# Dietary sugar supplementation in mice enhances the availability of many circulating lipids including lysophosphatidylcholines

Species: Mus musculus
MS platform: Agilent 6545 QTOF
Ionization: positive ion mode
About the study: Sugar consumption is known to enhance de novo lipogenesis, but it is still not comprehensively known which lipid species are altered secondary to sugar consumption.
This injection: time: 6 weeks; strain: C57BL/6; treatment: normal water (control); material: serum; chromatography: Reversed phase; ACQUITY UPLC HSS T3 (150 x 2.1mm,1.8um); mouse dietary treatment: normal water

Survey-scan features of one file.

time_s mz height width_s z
128 280.3 7.4e2 10 -
128 357.2 6.3e2 7 -
128 157.1 4.5e2 9 -
128 748.8 1.2e3 41 -
128 672.4 3.2e2 2 -
129 258.2 4.3e2 6 -
129 1452.7 3.2e2 8 -
130 226.2 7.9e2 6 -
130 418.2 2.9e2 6 -
130 385.2 3.4e2 6 -
131 515.4 4.4e2 3 -
131 368.3 4.2e2 6 -
131 744.5 1.5e3 10 1
131 560.3 3.7e2 5 -
132 700.4 1.4e3 9 1
132 228.3 1.3e3 8 -
132 514.4 7.5e2 9 -
132 1100.8 7.1e2 130 -
132 657.4 4.9e2 10 -
132 440.3 4.0e2 7 -
132 588.8 3.7e2 19 -
132 390.9 3.7e2 5 -
132 630.4 4.1e2 9 -
132 401.2 3.2e2 5 -
133 389.3 3.3e2 6 -
133 656.4 1.3e3 9 -
133 804.5 3.7e2 33 -
134 668.5 4.1e2 4 -
134 456.3 2.8e2 4 -
134 484.3 1.8e3 7 1
135 244.3 1.6e3 7 1
135 317.2 4.0e2 6 -
135 612.4 1.0e3 8 1
135 269.2 6.9e2 9 -
135 446.0 6.0e2 14 -
136 158.2 6.7e2 6 -
136 516.3 3.8e2 6 -
136 566.8 3.6e2 5 -
137 242.9 3.9e2 18 -
137 760.5 3.4e2 12 -
137 502.3 1.4e3 8 1
137 416.2 6.8e2 6 -
138 568.3 8.2e2 9 1
138 725.5 6.4e2 14 -
139 498.8 9.2e2 6 -
139 288.3 3.8e2 7 -
139 483.6 1.0e3 9 -
139 484.0 7.3e2 12 -
139 446.3 3.2e2 6 -
140 272.3 1.0e3 3 -
140 267.2 8.1e2 7 -
140 499.3 7.5e2 7 -
141 725.0 8.1e2 15 -
141 302.2 6.6e2 7 -
141 524.3 6.6e2 8 -
141 301.3 4.0e2 2 -
141 254.3 4.8e2 6 -
141 440.9 4.5e2 42 -
141 412.9 3.8e2 2 -
141 996.6 3.8e2 5 -
141 480.3 3.3e2 5 -
142 726.8 1.2e3 128 -
142 290.3 6.1e2 5 -
142 268.1 5.4e2 7 -
142 272.3 1.0e3 4 -
142 313.2 3.3e2 10 -
143 256.2 3.4e2 3 -
143 572.4 3.0e2 4 -
144 487.4 3.2e2 3 -
144 566.8 3.0e2 4 -
145 409.2 1.8e3 8 1
145 748.8 1.3e3 41 -
145 184.2 5.9e2 4 -
145 572.4 5.2e2 12 -
146 335.2 4.0e2 13 -
147 313.2 1.2e3 8 -
147 542.4 9.8e2 10 1
147 431.2 9.5e2 7 -
148 616.5 1.7e3 10 -
148 320.3 1.5e3 9 1
148 331.1 1.0e3 7 -
148 404.2 4.4e2 6 -
148 395.1 4.2e2 6 -
148 357.2 4.2e2 3 -
148 444.3 3.9e2 6 -
148 238.1 8.1e2 7 -
149 379.2 1.9e3 7 1
149 357.3 7.1e2 6 -
149 458.3 3.5e2 6 -
149 369.2 1.1e3 8 1
149 489.3 1.1e3 8 -
149 617.5 5.7e2 11 -
149 445.6 4.0e2 4 -
149 394.3 3.8e2 6 -
150 470.3 4.3e2 5 -
150 390.9 3.3e2 5 -
151 786.5 4.5e2 4 -
151 760.5 2.8e2 2 -
151 456.3 1.4e3 7 1
151 393.8 7.3e2 8 -
